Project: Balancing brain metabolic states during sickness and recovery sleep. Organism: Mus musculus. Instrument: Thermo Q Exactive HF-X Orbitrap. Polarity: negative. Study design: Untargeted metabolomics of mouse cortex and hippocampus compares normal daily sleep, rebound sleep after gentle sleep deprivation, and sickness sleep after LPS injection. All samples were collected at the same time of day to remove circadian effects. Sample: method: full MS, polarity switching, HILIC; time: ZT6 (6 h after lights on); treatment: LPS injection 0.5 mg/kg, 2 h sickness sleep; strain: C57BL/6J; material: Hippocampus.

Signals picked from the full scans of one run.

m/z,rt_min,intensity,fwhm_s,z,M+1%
87.4762,10.85,3.8e6,11,-,-
548.8540,10.85,3.8e6,10,1,17
350.9717,10.85,2.3e6,14,-,-
249.8846,10.85,9.7e5,26,-,-
196.9148,10.85,9.5e5,16,-,-
156.9339,10.85,6.9e5,7,-,-
156.9109,10.85,6.8e5,12,-,-
92.0215,10.85,4.3e5,10,-,-
156.9420,10.87,4.2e6,6,-,-
156.9617,10.87,4.2e6,11,-,-
878.8138,10.87,4.0e6,23,-,-
156.9307,10.87,3.3e6,13,-,-
156.9495,10.87,2.8e6,8,-,-
156.9394,10.87,1.3e6,8,-,-
724.8188,10.87,9.5e5,7,-,-
156.9369,10.87,8.4e5,12,-,-
156.9599,10.87,8.0e5,12,-,-
201.4123,10.87,7.0e5,14,-,-
94.9879,10.87,4.8e5,13,-,-
76.9792,10.87,4.7e5,13,-,-
173.9489,10.88,4.6e6,11,-,-
87.7320,10.88,3.9e6,13,-,-
185.9413,10.88,3.3e6,8,-,-
138.9353,10.88,2.3e6,12,-,-
216.9340,10.88,1.3e6,23,-,-
550.8422,10.88,1.1e6,13,-,-
80.9633,10.88,1.1e6,11,-,-
156.9565,10.88,1.0e6,8,-,-
94.9978,10.88,9.6e5,12,-,-
131.7225,10.88,9.0e5,12,-,-
406.8401,10.88,9.0e5,8,-,-
238.9191,10.88,4.4e5,26,-,-
156.9295,10.90,4.2e6,4,-,-
790.8313,10.90,2.7e6,26,-,-
131.7239,10.90,6.8e5,16,-,-
156.9097,10.90,6.5e5,10,-,-
106.9645,10.92,3.7e6,11,-,-
156.9504,10.92,3.4e6,12,-,-
174.9479,10.92,2.4e6,17,-,-
205.9385,10.92,1.3e6,13,-,-
407.8379,10.92,1.1e6,10,-,-
350.9422,10.92,9.0e5,7,-,-
76.9797,10.92,8.7e5,8,-,-
101.0243,10.92,7.1e5,417,-,-
107.4649,10.92,6.7e5,16,-,-
121.0293,10.94,4.4e6,23,-,-
186.9354,10.94,4.1e6,16,-,-
350.9102,10.94,2.9e6,8,-,-
966.7959,10.94,2.2e6,27,-,-
78.9535,10.94,8.4e5,11,-,-
286.8965,10.94,7.5e5,18,-,-
78.9649,10.94,6.8e5,14,-,-
135.9449,10.94,5.4e5,17,-,-
156.9424,10.96,4.2e6,17,-,-
174.2844,10.96,1.5e6,13,-,-
175.6325,10.96,1.5e6,14,-,-
175.9623,10.96,1.1e6,21,-,-
305.0685,10.96,8.0e5,11,-,-
879.3146,10.96,7.6e5,19,2,83
156.9816,10.96,6.2e5,14,-,-
107.9633,10.96,6.1e5,17,-,-
352.8423,10.96,4.0e5,9,-,-
244.9080,10.96,3.6e5,14,-,-
86.9684,10.98,1.8e6,4,-,-
611.1449,10.98,7.3e5,7,-,-
704.8537,10.98,4.9e5,9,-,-
165.0192,10.98,4.9e5,55,-,-
156.9514,11.00,1.9e6,12,-,-
105.0556,11.00,5.1e5,279,-,-
174.9626,11.01,4.0e6,13,-,-
156.9498,11.01,2.1e6,23,-,-
350.9346,11.01,2.1e6,21,-,-
156.9567,11.01,5.0e5,6,-,-
967.7972,11.03,5.3e5,11,-,-
132.0300,11.03,4.7e5,9,-,-
234.9356,11.05,7.4e5,19,-,-
174.9305,11.05,4.4e5,10,-,-
156.9347,11.05,3.9e5,10,-,-
88.9879,11.07,1.0e6,10,-,-
174.9650,11.09,1.1e6,12,-,-
129.0192,11.09,1.0e6,10,-,-
174.9190,11.09,3.7e5,8,-,-
173.0092,11.11,1.7e6,8,-,-
86.9813,11.11,8.6e5,13,-,-
350.8700,11.11,5.8e5,31,-,-
80.9746,11.11,5.2e5,170,-,-
889.7989,11.11,4.6e5,8,-,-
342.9387,11.11,3.4e5,10,-,-
96.9695,11.13,3.8e6,4,-,-
967.2965,11.13,3.4e5,20,-,-
314.9346,11.13,3.1e5,9,-,-
216.9252,11.14,6.1e5,54,-,-
86.9779,11.14,5.1e5,14,-,-
93.0012,11.16,1.1e6,51,-,-
254.9133,11.16,3.8e5,11,-,-
407.8378,11.16,3.0e5,12,-,-
93.0344,11.18,4.3e6,11,-,-
68.2318,11.18,4.4e5,12,-,-
68.2324,11.18,3.7e5,15,-,-
156.9622,11.20,1.2e6,19,-,-
116.9641,11.20,4.7e5,16,-,-
273.9233,11.20,3.4e5,13,-,-
96.9694,11.22,3.5e6,13,-,-
448.8879,11.22,2.3e6,12,-,-
174.9984,11.22,7.8e5,15,-,-
98.9558,11.22,6.6e5,11,-,-
275.8817,11.22,6.4e5,22,-,-
237.1243,11.22,4.1e5,48,-,-
196.9244,11.22,3.8e5,21,-,-
94.0378,11.24,3.5e5,17,-,-
103.9988,11.24,3.0e5,65,-,-
121.0293,11.26,4.1e6,7,-,-
450.9811,11.26,4.1e5,8,-,-
275.0171,11.27,6.3e5,8,-,-
205.1596,11.27,3.0e5,12,-,-
174.9768,11.29,1.1e6,11,-,-
442.0167,11.31,1.4e6,8,-,-
234.9357,11.31,8.2e5,78,-,-
221.1181,11.31,2.9e5,56,-,-
219.1752,11.33,4.6e6,51,-,-
526.8928,11.33,3.3e5,8,-,-
111.0085,11.35,2.2e6,3,-,-
117.0192,11.35,4.9e5,31,-,-
129.0919,11.37,2.5e6,17,-,-
158.9252,11.37,1.3e6,54,-,-
352.8996,11.37,8.6e5,59,-,-
791.3329,11.37,2.9e5,23,-,-
101.0606,11.39,4.4e6,10,-,-
121.0293,11.39,4.4e6,12,-,-
87.0450,11.39,3.5e6,18,-,-
174.9380,11.39,3.3e6,12,-,-
133.0141,11.39,7.4e5,48,-,-
93.0344,11.40,4.1e6,18,-,-
143.1076,11.40,3.3e6,10,-,-
214.9365,11.42,3.6e6,4,-,-
147.0298,11.42,4.0e5,9,-,-
366.9834,11.44,1.6e6,10,-,-
87.0086,11.44,7.3e5,9,-,-
173.0092,11.44,5.6e5,10,-,-
143.1076,11.46,3.6e6,11,-,-
96.9695,11.46,3.3e6,4,-,-
141.0920,11.46,2.9e5,16,-,-
138.0195,11.48,3.7e6,8,-,-
174.9524,11.48,3.4e6,15,-,-
73.0294,11.48,2.6e6,55,-,-
87.0450,11.54,3.3e6,7,-,-
174.9991,11.54,4.8e5,25,-,-
217.8932,11.54,4.2e5,9,-,-
306.8755,11.54,3.4e5,4,-,-
205.0351,11.55,3.0e6,4,1,9
168.9907,11.55,1.3e6,10,-,-
305.8752,11.55,8.0e5,9,2,26
514.9527,11.55,7.1e5,9,-,-
307.8762,11.55,3.3e5,6,-,-
612.7582,11.57,3.6e5,11,-,-
121.0294,11.59,4.2e6,17,-,-
174.9521,11.59,2.9e6,35,-,-
89.0243,11.59,1.6e6,45,-,-
350.9092,11.59,6.3e5,35,-,-
219.1753,11.61,4.3e6,11,-,-
101.0607,11.61,4.0e6,16,-,-
314.8995,11.61,3.9e6,9,-,-
214.9366,11.61,3.4e6,9,-,-
528.8640,11.61,4.5e5,34,-,-
394.8369,11.61,3.5e5,54,-,-
87.0451,11.63,3.5e6,18,-,-
96.9695,11.63,3.3e6,17,-,-
174.9379,11.63,2.6e6,8,-,-
156.9408,11.63,4.0e5,13,-,-
174.9714,11.65,4.0e5,7,-,-
254.9229,11.67,4.9e5,27,-,-
138.0197,11.68,3.3e6,11,-,-
176.9357,11.70,2.1e6,31,-,-
166.9935,11.70,1.2e6,72,-,-
174.9752,11.72,2.5e6,11,-,-
230.5296,11.72,1.3e6,7,2,16
174.9392,11.72,1.1e6,7,-,-
462.0668,11.72,6.5e5,9,-,-
75.0450,11.72,3.8e5,115,-,-
176.9357,11.78,2.2e6,11,-,-
93.0345,11.80,4.2e6,19,-,-
432.8659,11.80,1.2e6,22,-,-
350.8671,11.80,3.9e5,12,-,-
147.9374,11.80,3.7e5,21,-,-
101.0607,11.82,4.4e6,11,-,-
121.0294,11.82,4.1e6,9,-,-
219.1753,11.82,4.1e6,9,-,-
174.9529,11.82,2.6e6,13,-,-
296.8820,11.82,7.8e5,20,1,19
278.8715,11.82,4.6e5,19,-,-
454.8356,11.82,3.6e5,18,-,-
112.0514,11.87,1.5e6,7,-,-
332.9099,11.87,1.3e6,112,-,-
138.0195,11.89,3.6e6,11,-,-
174.9752,11.89,2.3e6,12,-,-
101.0606,11.91,4.2e6,8,-,-
84.0090,11.91,1.7e6,74,-,-
174.9370,11.96,1.9e6,7,-,-
202.9429,11.96,2.9e5,16,-,-
115.0762,11.98,4.5e6,8,-,-
87.0450,11.98,3.3e6,9,-,-
354.8791,11.98,4.7e5,91,-,-
173.0090,11.98,3.5e5,7,-,-
96.9694,12.00,3.0e6,13,-,-
73.0294,12.00,2.7e6,4,-,-
338.9883,12.00,2.0e6,8,1,6
168.9906,12.00,1.5e6,7,-,-
84.0089,12.00,1.4e6,6,-,-
129.0191,12.00,8.9e5,10,-,-
156.9302,12.00,6.6e5,8,-,-
514.9524,12.00,6.2e5,8,-,-
350.8678,12.00,3.5e5,21,-,-
219.1752,12.02,4.0e6,11,-,-
138.0195,12.02,3.7e6,11,-,-
89.0243,12.02,1.2e6,6,-,-
237.0073,12.04,4.6e5,8,-,-
101.0606,12.06,3.9e6,4,-,-
129.0919,12.06,2.6e6,6,-,-
84.0090,12.08,1.6e6,7,-,-
121.0293,12.10,4.4e6,24,-,-
174.9753,12.10,2.1e6,12,-,-
112.0515,12.10,1.7e6,39,-,-
174.9390,12.10,1.3e6,6,-,-
156.9424,12.10,7.1e5,25,-,-
174.9432,12.10,6.4e5,16,-,-
350.9100,12.10,6.2e5,7,-,-
156.9619,12.10,5.9e5,12,-,-
334.8892,12.10,5.7e5,35,-,-
174.9675,12.10,4.0e5,12,-,-
350.9739,12.10,3.5e5,12,-,-
174.2846,12.10,3.5e5,22,-,-
115.0763,12.13,4.5e6,4,-,-
129.0920,12.13,2.4e6,7,-,-
156.9499,12.13,6.0e5,39,-,-
350.9330,12.13,5.1e5,47,-,-
96.9695,12.15,3.1e6,8,-,-
448.8973,12.15,2.9e5,106,-,-
93.0345,12.17,4.3e6,15,-,-
219.1753,12.17,4.1e6,10,-,-
143.1076,12.17,3.5e6,40,-,-
87.0450,12.17,3.1e6,15,-,-
89.0243,12.17,1.4e6,16,-,-
236.9124,12.17,1.3e6,9,-,-
101.0607,12.19,4.4e6,13,-,-
174.9379,12.21,1.8e6,4,-,-
175.6322,12.21,3.1e5,21,-,-
96.9695,12.23,2.9e6,9,-,-
74.9907,12.23,2.9e5,65,-,-
143.1075,12.24,3.6e6,4,-,-
93.0344,12.26,4.4e6,16,-,-
174.9384,12.26,1.2e6,7,-,-
174.9981,12.26,3.0e5,18,-,-
174.9751,12.28,1.9e6,15,-,-
272.8874,12.28,6.5e5,82,-,-
350.9084,12.28,5.5e5,36,-,-
143.1075,12.30,3.8e6,7,-,-
87.0450,12.30,3.6e6,10,-,-
129.0919,12.30,2.5e6,16,-,-
174.9528,12.30,1.9e6,12,-,-
166.9935,12.30,1.5e6,40,-,-
196.8947,12.30,4.4e5,76,-,-
121.0293,12.32,4.5e6,20,-,-
275.8817,12.32,1.5e6,108,1,18
88.0403,12.32,4.4e5,236,-,-
534.8703,12.32,4.1e5,128,-,-
276.8800,12.32,3.5e5,138,-,-
176.9605,12.34,3.5e6,6,-,-
84.0090,12.34,1.9e6,25,-,-
174.9609,12.34,1.7e6,22,-,-
185.1545,12.39,6.2e5,305,-,-
266.8971,12.39,3.5e5,9,-,-
171.1390,12.41,1.8e6,130,-,-
512.8322,12.41,8.9e5,15,-,-
358.8377,12.43,5.1e5,21,-,-
174.9986,12.43,2.9e5,22,-,-
336.8684,12.45,2.5e6,16,-,-
89.0243,12.45,1.3e6,9,-,-
178.9150,12.45,1.0e6,16,-,-
156.9626,12.45,3.9e5,7,-,-
350.8681,12.45,3.4e5,63,-,-
138.0195,12.47,4.0e6,19,-,-
73.0294,12.47,2.7e6,16,-,-
129.0919,12.49,2.6e6,28,-,-
176.9606,12.51,3.1e6,9,-,-
174.9523,12.52,2.1e6,16,-,-
350.9088,12.52,5.8e5,31,-,-
902.7581,12.52,3.3e5,85,-,-
174.9757,12.54,1.5e6,20,-,-
115.0399,12.54,1.2e6,155,-,-
89.0243,12.54,1.1e6,10,-,-
256.8712,12.54,6.7e5,111,-,-
350.9100,12.54,5.0e5,15,-,-
174.9695,12.54,4.0e5,29,-,-
174.9358,12.54,3.9e5,8,-,-
101.0606,12.56,4.4e6,10,-,-
121.0293,12.56,4.3e6,16,-,-
214.9365,12.62,2.1e6,7,-,-
174.9521,12.64,1.9e6,25,-,-
171.1390,12.64,1.8e6,57,-,-
174.9385,12.64,1.2e6,15,-,-
151.0399,12.64,7.9e5,220,1,12
350.9749,12.64,2.9e5,45,-,-
93.0344,12.66,4.3e6,20,-,-
156.9621,12.66,4.6e5,13,-,-
138.0195,12.67,3.9e6,17,-,-
176.9605,12.67,3.0e6,8,-,-
73.0294,12.67,2.6e6,11,-,-
84.0090,12.67,1.9e6,11,1,4
112.0515,12.67,1.5e6,7,-,-
214.9365,12.69,2.0e6,19,-,-
174.9608,12.69,1.6e6,12,-,-
89.0243,12.69,1.1e6,10,-,-
496.0262,12.69,1.1e6,7,1,15
350.9329,12.69,4.6e5,24,-,-
302.0515,12.69,3.5e5,9,-,-
801.8212,12.69,3.3e5,89,-,-
87.0450,12.71,3.2e6,4,-,-
320.0620,12.71,8.9e5,9,-,-
170.9969,12.71,3.5e5,53,-,-
73.0294,12.75,2.3e6,7,-,-
121.0293,12.79,4.5e6,11,-,-
87.0450,12.81,3.3e6,6,-,-
237.9075,12.81,7.1e5,10,-,-
96.9694,12.82,2.6e6,6,-,-
174.9690,12.82,4.0e5,15,-,-
174.9475,12.82,3.5e5,6,-,-
143.1075,12.84,3.8e6,17,-,-
218.8983,12.84,3.0e5,17,-,-
219.1752,12.86,4.1e6,17,-,-
138.0195,12.86,3.9e6,9,-,-
176.9605,12.86,2.9e6,11,-,-
84.0090,12.86,1.6e6,8,-,-
174.9755,12.86,1.4e6,10,-,-
89.0243,12.86,1.3e6,12,-,-
350.9332,12.86,4.5e5,20,-,-
174.9711,12.86,3.0e5,10,-,-
112.0515,12.88,1.5e6,12,-,-
174.9394,12.88,9.5e5,8,-,-
92.0215,12.88,4.2e5,198,-,-
94.9901,12.94,4.6e6,7,-,-
219.1753,12.96,3.8e6,15,-,-
143.1076,12.96,3.6e6,18,-,-
73.0294,12.96,2.7e6,11,-,-
174.9523,12.96,1.8e6,42,-,-
174.9755,12.96,1.3e6,6,-,-
234.9357,12.96,6.1e5,38,-,-
350.9079,12.96,4.8e5,13,-,-
121.0293,12.97,4.5e6,19,-,-
96.9695,12.97,2.6e6,29,-,-
288.9010,12.97,4.1e5,10,-,-
112.9371,12.99,1.0e6,11,-,-
129.0556,13.03,4.7e5,227,-,-
73.0294,13.07,2.4e6,4,-,-
93.0344,13.09,4.6e6,26,-,-
129.0919,13.09,2.7e6,20,-,-
84.0090,13.09,1.5e6,9,-,-
166.9936,13.09,1.5e6,12,-,-
317.8738,13.09,1.2e6,9,-,-
350.9332,13.10,4.3e5,161,-,-
115.0763,13.12,4.6e6,9,-,-
87.0450,13.12,3.3e6,15,-,-
73.0294,13.12,2.7e6,11,-,-
138.0195,13.14,3.6e6,8,-,-
174.9623,13.14,7.8e5,22,-,-
94.9901,13.18,3.8e6,7,-,-
87.0450,13.18,3.2e6,6,-,-
214.9365,13.20,1.8e6,19,-,-
174.9380,13.20,1.3e6,36,-,-
174.9738,13.20,7.5e5,3,-,-
156.9301,13.20,4.1e5,21,-,-
94.9904,13.22,4.3e6,4,-,-
84.0090,13.22,1.5e6,13,-,-
89.0243,13.22,1.3e6,20,1,4
73.0294,13.24,2.7e6,8,-,-
890.7862,13.24,3.2e5,10,-,-
143.1076,13.25,3.5e6,9,-,-
121.0293,13.27,4.1e6,10,-,-
174.9436,13.29,3.7e5,20,-,-
350.9079,13.31,4.9e5,36,-,-
101.0607,13.33,4.3e6,20,-,-
219.1753,13.33,3.8e6,31,-,-
174.9752,13.33,1.3e6,22,-,-
121.0294,13.35,4.1e6,8,-,-
129.0920,13.35,2.4e6,10,-,-
115.0763,13.37,4.7e6,7,-,-
87.0450,13.37,3.6e6,11,-,-
143.1076,13.37,3.4e6,7,-,-
96.9695,13.37,2.4e6,8,-,-
174.9356,13.37,4.6e5,7,-,-
89.0243,13.39,1.1e6,13,-,-
174.9610,13.40,1.5e6,122,-,-
174.9635,13.40,4.9e5,21,-,-
156.9494,13.40,4.4e5,12,-,-
138.0195,13.42,3.8e6,15,-,-
121.0294,13.46,4.2e6,16,-,-
94.9902,13.46,3.5e6,10,-,-
166.9935,13.46,1.2e6,4,-,-
87.0450,13.48,3.5e6,7,-,-
174.9379,13.48,1.3e6,16,-,-
775.9020,13.48,3.2e5,11,-,-
